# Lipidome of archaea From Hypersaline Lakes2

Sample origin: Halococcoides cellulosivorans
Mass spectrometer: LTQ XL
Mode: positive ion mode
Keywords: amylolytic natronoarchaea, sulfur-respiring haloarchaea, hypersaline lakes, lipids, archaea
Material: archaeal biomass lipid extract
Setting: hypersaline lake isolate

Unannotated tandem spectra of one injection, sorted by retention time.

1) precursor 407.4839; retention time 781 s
360.419 100
361.387 26
405.705 3

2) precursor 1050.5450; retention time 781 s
240.848 41
327.005 85
339.399 22
345.217 31
384.270 26
385.293 15
412.894 69
431.109 51
498.189 23
498.979 100
500.102 15
517.164 53
584.962 96
586.021 22
603.108 62
670.564 35
671.165 77
672.033 19
689.173 40
756.850 70
757.982 16
775.214 31
842.393 18
843.123 45
844.132 19
929.146 18
1013.572 18
1033.354 36

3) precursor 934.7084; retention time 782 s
671.607 3
899.617 31
900.646 13
915.508 3
916.488 3
917.495 100
918.527 36

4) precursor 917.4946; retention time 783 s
443.348 5
457.322 3
543.425 3
671.556 11
672.433 4
771.584 4
789.526 5
799.355 6
899.631 100
900.697 30

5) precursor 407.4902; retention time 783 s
360.399 100
361.395 26
362.347 3

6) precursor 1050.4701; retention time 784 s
241.091 35
326.283 18
327.043 68
345.215 29
384.314 34
385.389 15
412.898 67
431.186 45
498.908 100
499.993 13
517.198 53
584.901 79
585.932 17
603.033 52
670.384 29
671.160 94
689.269 46
756.999 81
758.101 21
775.239 23
776.169 12
842.903 54
861.287 21
928.914 24
947.097 17
1013.556 16
1014.650 16
1033.194 25

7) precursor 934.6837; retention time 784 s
443.394 2
671.588 2
799.403 2
897.536 2
899.613 28
900.609 15
915.456 5
916.514 2
917.580 100
918.525 39

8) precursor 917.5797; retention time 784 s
443.426 6
457.369 3
543.478 3
671.498 11
672.634 2
685.489 3
771.653 4
789.516 5
799.547 6
899.626 100
900.720 32

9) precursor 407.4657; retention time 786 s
360.364 100
361.388 26

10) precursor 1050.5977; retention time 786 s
241.302 18
326.807 91
345.020 26
384.222 40
385.335 26
412.199 23
412.978 58
431.190 39
498.868 100
500.009 23
517.280 75
584.414 24
585.077 92
586.032 26
603.280 67
670.456 27
671.156 87
672.179 22
689.212 43
690.283 15
756.233 17
757.061 53
757.866 22
775.253 29
842.636 25
929.131 19
1033.188 22
1048.084 15

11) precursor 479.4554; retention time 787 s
133.130 41
161.202 2
177.098 35
195.199 4
221.184 9
239.265 2
255.284 3
265.236 7
283.197 100
284.234 9
285.330 39
286.324 6
329.196 24
330.208 5
391.438 10
392.456 3
419.196 3
435.474 10
436.494 3

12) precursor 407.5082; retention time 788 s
360.394 100
361.370 22

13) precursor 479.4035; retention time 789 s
125.122 3
161.207 2
177.148 39
178.223 2
195.202 5
221.168 10
239.232 2
241.247 6
265.165 10
283.196 100
284.208 15
285.224 57
286.343 10
329.183 31
330.303 7
373.369 2
391.383 13
392.484 4
419.255 2
435.374 12
436.459 2

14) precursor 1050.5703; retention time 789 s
241.035 24
326.902 56
328.046 14
345.270 29
384.423 32
385.287 25
413.106 47
431.271 25
498.222 13
498.826 56
499.938 20
517.227 38
584.953 100
586.090 18
603.249 64
670.909 91
672.022 21
689.058 41
756.557 43
757.308 25
758.131 13
775.768 18
842.542 23
843.148 22
928.818 15
947.362 17
1013.936 11
1033.204 34

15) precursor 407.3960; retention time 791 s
360.417 100
361.396 23
362.429 3

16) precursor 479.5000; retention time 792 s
127.060 2
133.114 40
161.204 2
177.181 36
178.221 3
197.179 2
221.157 7
239.255 3
265.209 8
283.248 100
284.261 11
285.324 44
286.251 8
329.228 34
330.245 5
435.489 10
436.514 2
461.210 2

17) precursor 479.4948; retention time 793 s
133.113 40
134.165 3
177.129 35
178.211 3
195.220 4
221.240 9
239.295 5
255.268 3
265.224 12
283.212 100
285.335 48
286.359 10
329.257 25
330.307 7
373.159 2
391.472 15
419.149 3
420.652 2
421.289 3
435.474 11
443.383 3
459.323 4
461.470 6
462.458 2
463.495 2
477.281 6

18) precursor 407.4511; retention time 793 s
360.380 100
361.385 24

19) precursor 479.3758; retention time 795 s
133.177 44
161.161 3
177.197 40
221.244 5
241.170 6
265.258 11
283.257 100
284.350 12
286.348 9
329.207 27
330.258 5
373.091 3
391.435 15
435.497 16
436.461 4

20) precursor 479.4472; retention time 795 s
177.125 29
178.116 2
195.223 6
221.167 9
239.205 4
241.292 3
255.194 4
265.269 9
283.267 100
284.323 14
285.285 44
286.336 10
329.242 22
330.332 6
391.416 13
419.366 2
421.395 2
435.454 12
436.478 2
443.302 3
459.476 5
460.390 3
461.331 6
462.481 3
463.403 3
477.310 4

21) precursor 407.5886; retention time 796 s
360.411 100
361.413 25
362.429 3

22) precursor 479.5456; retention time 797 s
133.146 40
177.226 34
178.221 3
195.204 3
197.166 3
221.156 11
239.218 6
241.280 6
265.281 9
283.255 100
284.228 15
285.247 50
329.201 30
330.273 6
391.317 13
392.400 5
417.232 4
419.426 4
421.342 4
432.455 3
435.460 11
443.279 3
459.357 6
460.338 5
461.334 6
462.417 3
463.495 4
477.436 9

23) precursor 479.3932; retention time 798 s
133.086 35
134.168 3
177.199 29
195.235 5
239.122 2
241.202 4
265.226 8
283.263 100
284.332 16
285.299 43
286.297 8
329.236 23
330.357 6
391.390 11
435.466 14

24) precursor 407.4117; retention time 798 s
360.389 100
361.426 24

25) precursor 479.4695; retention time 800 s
125.147 2
133.179 41
134.136 2
177.198 31
178.116 5
195.177 4
221.187 9
239.109 4
265.308 5
283.212 100
284.266 13
285.334 51
286.355 10
329.164 27
330.272 4
391.417 14
435.487 11
436.359 2

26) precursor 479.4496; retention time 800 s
111.068 3
161.127 3
177.194 37
221.171 10
241.268 5
255.249 4
265.270 9
283.253 100
284.356 16
286.354 8
329.288 28
330.312 5
373.416 3
391.354 15
392.461 6
419.275 5
421.217 8
432.741 3
435.412 12
443.309 5
444.310 3
459.445 10
460.395 5
461.364 10
462.479 4
463.395 3
470.217 3
477.366 12

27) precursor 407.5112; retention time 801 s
360.393 100

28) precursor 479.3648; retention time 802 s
177.145 39
178.176 3
221.082 9
265.127 11
283.200 100
284.356 11
285.262 58
286.345 6
329.210 23
330.123 4
373.118 3
419.150 3
459.473 5

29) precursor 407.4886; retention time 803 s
360.373 100
361.338 28

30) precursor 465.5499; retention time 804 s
112.921 3
133.044 35
134.135 5
177.075 32
178.223 3
195.124 3
221.203 8
265.265 9
271.242 35
272.333 6
283.252 100
284.250 9
315.233 17
316.320 4
377.443 12
403.413 4
405.316 5
406.349 5
407.244 3
421.451 13
445.411 4
446.300 4
447.362 16
448.538 10
449.276 4
457.260 6
457.998 3
463.384 11
